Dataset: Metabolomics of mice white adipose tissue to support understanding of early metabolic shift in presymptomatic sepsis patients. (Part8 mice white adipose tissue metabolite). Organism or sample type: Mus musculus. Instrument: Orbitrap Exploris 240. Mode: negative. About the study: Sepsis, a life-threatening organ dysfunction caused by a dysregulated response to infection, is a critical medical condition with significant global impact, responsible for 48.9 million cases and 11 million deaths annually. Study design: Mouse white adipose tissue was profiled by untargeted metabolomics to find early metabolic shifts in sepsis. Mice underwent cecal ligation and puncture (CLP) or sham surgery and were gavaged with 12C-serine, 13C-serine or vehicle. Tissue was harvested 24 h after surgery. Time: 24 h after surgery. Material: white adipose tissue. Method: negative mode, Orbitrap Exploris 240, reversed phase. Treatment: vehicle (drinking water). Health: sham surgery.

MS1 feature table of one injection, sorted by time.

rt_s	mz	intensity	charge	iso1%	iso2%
461	413.191	6.9e4	-	-	-
462	329.086	1.2e5	-	-	-
462	384.861	7.0e4	-	-	-
462	202.929	3.2e4	-	-	-
462	586.817	2.9e4	-	-	-
462	269.140	2.9e4	-	-	-
462	608.809	1.2e5	-	-	-
462	84.991	3.2e4	-	-	-
462	221.843	3.1e4	-	-	-
462	293.177	3.0e4	-	-	-
462	256.921	2.8e4	-	-	-
463	388.890	2.9e4	-	-	-
463	617.768	2.8e4	-	-	-
464	249.113	8.3e4	-	-	-
464	173.118	7.9e4	-	-	-
464	377.070	6.0e4	-	-	-
464	281.027	1.5e5	-	-	-
464	489.973	4.3e4	-	-	-
465	440.041	5.4e4	-	-	-
465	211.134	5.0e4	-	-	-
465	227.129	3.2e4	-	-	-
466	384.161	1.3e5	-	-	-
466	426.968	1.1e5	-	-	-
466	416.207	1.1e5	-	-	-
466	219.951	7.2e4	-	-	-
466	348.220	5.0e4	-	-	-
466	289.895	3.7e4	-	-	-
466	159.947	3.2e4	-	-	-
466	99.926	1.1e5	-	-	-
466	412.192	6.1e4	-	-	-
466	171.947	4.3e4	-	-	-
466	184.856	3.7e4	-	-	-
466	248.922	3.2e4	-	-	-
466	355.849	2.8e4	-	-	-
467	253.145	1.0e5	-	-	-
467	358.841	4.9e4	-	-	-
467	327.164	4.9e4	-	-	-
467	474.781	4.0e4	-	-	-
467	186.934	3.9e4	-	-	-
467	738.767	2.9e4	-	-	-
468	459.980	9.7e4	-	-	-
468	624.707	4.2e4	-	-	-
468	474.193	4.0e4	-	-	-
468	265.148	3.3e4	-	-	-
468	100.953	3.1e4	-	-	-
468	263.866	3.0e4	-	-	-
468	520.910	3.0e4	-	-	-
469	102.934	7.5e4	-	-	-
469	610.810	5.2e4	-	-	-
469	214.880	3.5e4	-	-	-
469	309.857	3.2e4	-	-	-
470	451.970	1.6e5	-	-	-
470	371.958	9.7e4	-	-	-
470	190.934	5.8e4	-	-	-
470	619.767	5.0e4	-	-	-
470	744.784	4.0e4	-	-	-
470	339.163	3.8e4	-	-	-
470	147.939	3.3e4	-	-	-
470	203.074	3.2e4	-	-	-
470	121.913	2.9e4	-	-	-
470	654.805	4.6e4	-	-	-
470	398.957	4.3e4	-	-	-
470	330.827	3.5e4	-	-	-
470	214.926	3.4e4	-	-	-
470	464.879	2.8e4	-	-	-
471	530.866	6.1e4	-	-	-
471	200.859	4.4e4	-	-	-
471	104.929	4.1e4	-	-	-
471	410.812	4.0e4	-	-	-
471	793.691	3.2e4	-	-	-
471	133.904	2.9e4	-	-	-
471	539.825	2.9e4	-	-	-
471	221.954	2.8e4	-	-	-
472	229.144	1.1e5	-	-	-
472	447.134	7.5e4	-	-	-
472	538.826	3.5e4	-	-	-
472	672.780	3.4e4	-	-	-
472	344.864	3.2e4	-	-	-
472	121.923	3.0e4	-	-	-
472	248.887	1.3e5	-	-	-
472	470.838	8.4e4	-	-	-
472	384.935	5.7e4	-	-	-
472	184.856	3.7e4	-	-	-
472	343.893	3.4e4	-	-	-
472	141.868	2.9e4	-	-	-
473	223.901	8.9e4	-	-	-
473	396.891	8.7e4	-	-	-
473	426.829	4.5e4	-	-	-
473	392.894	3.1e4	-	-	-
473	198.932	4.8e4	-	-	-
473	276.874	4.4e4	-	-	-
474	315.182	1.0e5	-	-	-
474	174.926	4.0e4	-	-	-
474	489.825	3.9e4	-	-	-
474	87.925	3.5e4	-	-	-
474	573.788	3.1e4	-	-	-
475	199.887	5.0e4	-	-	-
475	227.901	3.3e4	-	-	-
475	440.885	6.9e4	-	-	-
475	464.803	5.1e4	-	-	-
